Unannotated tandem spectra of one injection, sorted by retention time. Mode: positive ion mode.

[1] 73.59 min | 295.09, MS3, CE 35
92.785 100

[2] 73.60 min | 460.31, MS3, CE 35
387.223 100
432.304 81
401.279 36
416.284 29
442.326 19
359.258 18
400.261 16
414.244 15
445.161 15
328.274 10
396.234 9
386.319 8
373.335 7
342.230 5
430.191 5
443.221 5
399.534 5
358.423 3

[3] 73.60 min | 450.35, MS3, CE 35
297.175 100
343.246 32
406.389 31
432.375 24
269.119 14
287.358 5
390.283 5
407.366 4
299.231 4
372.362 4
389.458 3
357.195 3
237.213 3
285.079 3
414.256 2
388.236 2
377.380 1
344.479 1

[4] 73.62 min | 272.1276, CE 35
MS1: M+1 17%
201.003 100
135.011 3
203.098 3
172.968 2

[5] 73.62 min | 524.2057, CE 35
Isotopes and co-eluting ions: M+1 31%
506.384 100
272.254 64
183.983 11
427.421 4
200.894 3
507.034 3
508.288 3
404.733 3
480.727 2
421.519 2
491.387 2
480.049 2
492.181 2
423.244 1
369.216 1
478.431 1
413.246 1
299.290 1

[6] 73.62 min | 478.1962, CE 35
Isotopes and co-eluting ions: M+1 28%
460.283 100
450.296 31
297.127 15
446.434 4
461.398 3
304.215 2
279.223 2
405.211 2
418.386 1
451.356 1
347.268 1
251.146 1
416.242 1
463.260 1

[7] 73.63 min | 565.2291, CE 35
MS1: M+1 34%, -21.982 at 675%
294.117 100
295.209 33
533.390 1

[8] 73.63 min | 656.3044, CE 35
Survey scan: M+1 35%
637.860 100
571.195 98
609.845 82
638.628 80
482.512 76
498.861 64
385.463 46
558.081 39
543.275 33
439.496 31
358.380 31
515.542 26
475.314 22
520.327 21
605.489 18
480.177 18
510.760 17
477.304 17

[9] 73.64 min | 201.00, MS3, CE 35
171.062 100
142.973 56
173.021 51
114.891 15
158.936 13
145.014 3
117.009 2
133.052 1

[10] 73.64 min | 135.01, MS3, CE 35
134.930 100

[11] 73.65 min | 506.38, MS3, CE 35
447.404 100
368.154 11
311.009 6
421.443 4
418.981 4
488.026 3
385.191 3
478.210 2
410.023 2
355.239 1
266.895 1
265.143 1

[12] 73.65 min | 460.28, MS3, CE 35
387.167 100
432.277 84
401.294 43
359.305 27
416.252 27
400.316 14
442.431 13
414.367 13
445.361 13
328.356 13
396.397 7
342.208 6
373.317 5
399.435 5
443.346 5
398.262 5
418.181 4
357.192 3

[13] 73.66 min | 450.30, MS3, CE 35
297.207 100
432.328 21
406.369 20
343.188 13
269.308 11
390.264 7
285.189 3
287.193 3
377.328 1
271.194 1
197.159 1
339.537 1

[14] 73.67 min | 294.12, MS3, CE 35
199.420 100
250.189 67
172.364 12

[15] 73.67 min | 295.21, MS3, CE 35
77.508 100
181.044 75
231.446 75
226.686 42

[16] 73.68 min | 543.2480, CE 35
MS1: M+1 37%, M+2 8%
272.133 100
201.095 8

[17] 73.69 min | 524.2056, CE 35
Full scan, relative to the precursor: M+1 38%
506.480 100
272.212 92
505.530 12
184.034 7
201.054 5
269.277 3
507.350 3
445.450 3
496.500 3
370.354 2
510.154 2
241.159 2
240.229 2
438.434 2
315.347 2
492.060 2
515.430 2
489.257 2

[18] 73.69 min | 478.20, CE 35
460.282 100
450.367 25
297.219 8
446.425 8
304.293 2
449.766 2
461.469 2
434.445 2
406.468 1
405.303 1

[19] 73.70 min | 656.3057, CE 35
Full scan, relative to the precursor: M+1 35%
624.181 100
521.210 73
553.582 71
638.256 67
634.702 53
635.768 51
625.367 43
510.304 42
603.622 40
618.313 37
621.343 35
377.384 34
488.440 32
628.216 29
525.468 28
360.154 25
620.254 24
571.547 22

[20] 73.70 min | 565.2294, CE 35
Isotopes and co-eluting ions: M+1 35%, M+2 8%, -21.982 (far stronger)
294.171 100
295.145 54
442.382 10
548.448 7
371.088 7
295.798 5
547.457 5
468.040 4
407.935 4
520.539 3
533.459 3
448.376 2

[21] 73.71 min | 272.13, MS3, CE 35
201.094 100
173.056 4
135.166 3
203.126 2

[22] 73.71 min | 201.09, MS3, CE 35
170.890 100
173.039 75
143.063 74
93.163 16
171.509 3

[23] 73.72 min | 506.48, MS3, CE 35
447.211 100
311.472 5
180.797 3
354.350 2

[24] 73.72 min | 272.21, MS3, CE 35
201.115 100
135.010 6
173.115 5
203.239 4

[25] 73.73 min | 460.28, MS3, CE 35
387.227 100
432.399 82
401.275 44
416.323 30
359.182 24
445.313 20
442.329 19
400.328 17
414.261 17
328.203 11
396.282 7
431.772 6
388.220 5
399.470 5
373.267 5
415.678 4
342.300 4
430.292 3

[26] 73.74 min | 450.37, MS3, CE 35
297.216 100
406.410 16
343.091 14
390.303 12
269.255 11
432.285 11
253.100 5
299.062 5
357.161 4
298.195 4
407.222 4
377.216 3
287.223 2
285.215 2
404.258 2

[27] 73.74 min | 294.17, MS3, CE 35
231.154 100

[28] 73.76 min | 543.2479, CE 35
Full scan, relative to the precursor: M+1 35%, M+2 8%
272.166 100
201.068 8

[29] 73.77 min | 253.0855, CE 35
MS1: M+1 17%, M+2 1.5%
150.970 100
238.212 54
225.126 24
235.077 12
128.956 11
179.175 5
151.944 5
197.223 5
238.959 4
186.031 4
171.062 3
193.135 3
182.227 3
155.027 2
178.009 2
169.203 2
219.214 2
185.214 1

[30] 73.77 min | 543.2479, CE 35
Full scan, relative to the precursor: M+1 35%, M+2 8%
272.132 100
273.189 82
201.055 9
201.924 6
526.636 4
525.465 3
389.046 2
535.674 2
425.791 1
517.264 1
508.255 1
389.806 1
184.043 1
497.213 1
527.480 1
528.399 1
487.454 1
511.473 1

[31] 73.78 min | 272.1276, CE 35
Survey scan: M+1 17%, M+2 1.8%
202.035 100
201.013 65
204.086 5
135.040 4
136.034 3
203.012 2
174.114 2
173.011 2

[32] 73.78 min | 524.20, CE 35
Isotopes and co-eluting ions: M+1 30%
272.159 100
506.345 47
183.966 20
436.664 8
342.265 5
253.150 5
311.173 4
201.112 3
351.260 2
451.033 2
403.219 2
383.774 2
488.026 2
299.370 1

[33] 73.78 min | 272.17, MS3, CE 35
201.045 100
134.942 5
203.023 3
172.927 1

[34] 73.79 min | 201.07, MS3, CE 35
171.113 100
158.995 42
115.205 34
143.071 29

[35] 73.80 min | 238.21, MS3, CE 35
209.223 100
193.722 43

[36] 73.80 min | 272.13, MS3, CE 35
201.081 100
203.230 5
135.002 4
173.043 2
136.035 2
143.142 2

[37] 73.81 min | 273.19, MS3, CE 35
202.074 100
201.217 38
136.966 4
135.972 3
174.048 3
134.807 3
197.794 2
204.237 2
203.056 1

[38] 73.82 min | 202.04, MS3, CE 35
172.038 100
174.097 68
144.019 57
142.926 23
159.980 22
173.241 16
171.119 11
158.981 8
114.923 7
145.952 6
115.899 6
79.804 3
179.431 3
117.875 1

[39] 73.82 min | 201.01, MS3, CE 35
170.996 100
172.923 59
142.914 41
115.045 7
126.947 7
158.931 5
173.523 2
172.035 1

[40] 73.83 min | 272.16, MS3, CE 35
200.989 100
135.209 8
172.942 5
203.297 5
98.199 2

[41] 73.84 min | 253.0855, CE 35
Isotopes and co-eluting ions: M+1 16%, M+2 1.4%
151.060 100
238.165 26
128.992 11
165.103 9
225.006 8
197.184 7
235.198 7
154.090 6
185.240 6
152.996 5
141.898 4
179.192 4
223.759 3
165.983 3
137.041 2
108.978 2
232.038 2
199.158 2

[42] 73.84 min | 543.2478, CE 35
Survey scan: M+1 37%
272.137 100
201.089 7
524.224 1

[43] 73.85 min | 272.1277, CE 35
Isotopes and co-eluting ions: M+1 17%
202.115 100
201.122 46
135.945 4
134.888 4
204.059 3
174.026 2
255.288 2
203.118 1
172.982 1

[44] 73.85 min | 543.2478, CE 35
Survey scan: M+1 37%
272.146 100
273.207 89
526.391 16
200.960 12
348.188 5
470.663 4
202.102 4
527.186 4
525.755 3
522.672 3
500.230 3
459.371 3
509.425 2
483.379 2
397.652 2
515.475 2
508.471 1
440.797 1

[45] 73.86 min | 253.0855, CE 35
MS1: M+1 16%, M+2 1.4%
253.085 100
151.027 13
152.007 3
238.085 2
239.143 2
235.981 2
218.126 2
128.910 1
225.102 1
235.017 1
178.946 1
147.010 1
123.063 1

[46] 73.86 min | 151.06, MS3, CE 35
107.077 100

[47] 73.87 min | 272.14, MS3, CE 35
200.994 100
135.004 4
173.038 4
203.195 2
204.100 2
136.058 2

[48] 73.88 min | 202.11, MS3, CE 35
172.049 100
174.008 59
143.922 47
159.969 21
142.904 15
114.981 8
173.362 8
171.011 6
115.869 6
159.033 3
146.200 2
190.010 1

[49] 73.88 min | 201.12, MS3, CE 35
171.033 100
142.896 61
173.017 59
114.882 18
159.032 13
172.040 7
117.095 3
160.117 2
144.074 1
168.260 1

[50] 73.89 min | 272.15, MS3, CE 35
201.019 100
203.211 9
134.838 6
270.245 4
253.813 3
172.928 3
142.875 1

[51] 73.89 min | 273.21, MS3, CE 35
202.068 100
201.005 82
134.786 15

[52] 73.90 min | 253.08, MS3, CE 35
150.999 100
167.070 14
238.040 10
166.112 10
197.127 5

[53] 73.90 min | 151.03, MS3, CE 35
106.881 100
82.976 20

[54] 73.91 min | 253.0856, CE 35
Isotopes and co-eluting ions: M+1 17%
150.923 100
235.210 15
225.081 10
238.096 10
238.994 7
165.003 6
197.145 5
206.151 5
121.126 4
166.957 4
211.264 4
171.062 3
169.111 3
151.908 3
95.033 3
155.112 2
122.911 2
208.071 2

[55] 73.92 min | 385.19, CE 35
272.221 100
371.122 6
366.735 5
114.069 2
343.345 2
339.418 2
167.055 2
353.250 2
357.269 1
181.136 1
376.381 1
297.146 1

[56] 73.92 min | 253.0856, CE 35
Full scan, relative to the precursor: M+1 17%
150.987 100
238.063 21
225.091 17
152.013 16
239.162 9
197.086 7
236.263 6
129.106 6
167.092 5
240.088 4
175.846 3
208.877 3

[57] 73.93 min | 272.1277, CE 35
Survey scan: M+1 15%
202.021 100
200.984 40
136.039 4
135.030 3
204.111 3
173.092 2
255.323 1
174.075 1
203.121 1

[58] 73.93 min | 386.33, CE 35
327.286 100
273.217 38
224.858 16
272.091 14
368.207 5
371.276 4
369.174 4
243.137 4
339.932 3
345.247 3
377.406 2
332.160 2
312.079 2
326.015 1
343.209 1
356.361 1
355.355 1
311.236 1

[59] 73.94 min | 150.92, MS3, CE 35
122.859 100

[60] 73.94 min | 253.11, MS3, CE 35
103.594 100

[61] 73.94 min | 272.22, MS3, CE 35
201.067 100
134.974 6
203.000 3
172.803 2
171.121 2

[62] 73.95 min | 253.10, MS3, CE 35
151.064 100
167.069 43
179.036 30
185.045 25

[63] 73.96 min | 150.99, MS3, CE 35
67.064 100
106.893 54
133.061 29
94.675 28
123.128 16

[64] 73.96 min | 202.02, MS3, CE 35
172.073 100
173.964 54
144.120 47
115.924 15
143.333 14
170.998 13
159.977 6
128.186 4
173.034 1

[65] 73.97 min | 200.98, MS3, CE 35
171.046 100
142.990 82
172.955 82
114.849 24
159.052 16

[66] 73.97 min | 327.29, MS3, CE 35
224.823 100
197.004 64
243.104 21
126.848 13
154.832 7
112.999 7
112.333 4
140.721 4
127.475 3
306.734 2
198.354 1
312.354 1

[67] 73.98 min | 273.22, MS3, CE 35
202.100 100
201.050 26
135.924 1
115.125 1

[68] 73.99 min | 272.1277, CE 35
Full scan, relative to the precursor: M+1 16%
201.021 100
135.103 4
203.091 3
173.009 2
254.148 1

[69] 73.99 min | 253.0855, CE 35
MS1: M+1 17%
151.009 100
152.092 48
239.173 26
206.132 21
236.187 18
238.048 18
128.905 8
59.947 7
167.219 7
184.912 5
108.148 5
152.920 4
90.867 4
155.866 4
240.022 4
180.183 4
148.049 3
149.114 3

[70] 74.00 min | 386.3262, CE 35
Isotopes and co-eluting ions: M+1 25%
327.292 100
273.199 15
225.024 12
368.235 9
197.002 9
272.194 6
369.243 3
371.219 3
355.305 2
341.253 2
351.178 1
343.015 1
377.087 1
358.220 1
337.143 1
140.914 1

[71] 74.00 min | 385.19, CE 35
272.225 100
367.283 14
341.057 5
353.195 4
167.052 3
192.978 3
371.220 3
113.994 2
155.070 2
325.060 2
310.108 1
368.323 1
129.172 1

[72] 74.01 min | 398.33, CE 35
339.231 100
237.143 42
380.311 33
219.116 32
283.295 30
255.201 25
241.073 22
269.158 10
177.058 8
163.117 7
135.119 7
153.182 7
227.099 7
357.100 6
167.039 6
212.815 5
144.035 5
383.248 5

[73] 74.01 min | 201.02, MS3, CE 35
170.957 100
173.040 75
142.900 66
114.966 22
159.105 11
126.923 1
117.287 1

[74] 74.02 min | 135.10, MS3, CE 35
54.924 100
129.853 72

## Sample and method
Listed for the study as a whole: food metagenome, blank sample
Instrument: LTQ-FT (Thermo Fisher Scientific)
Sample: organism: food metagenome; food: Pork sausage Vienna
Study: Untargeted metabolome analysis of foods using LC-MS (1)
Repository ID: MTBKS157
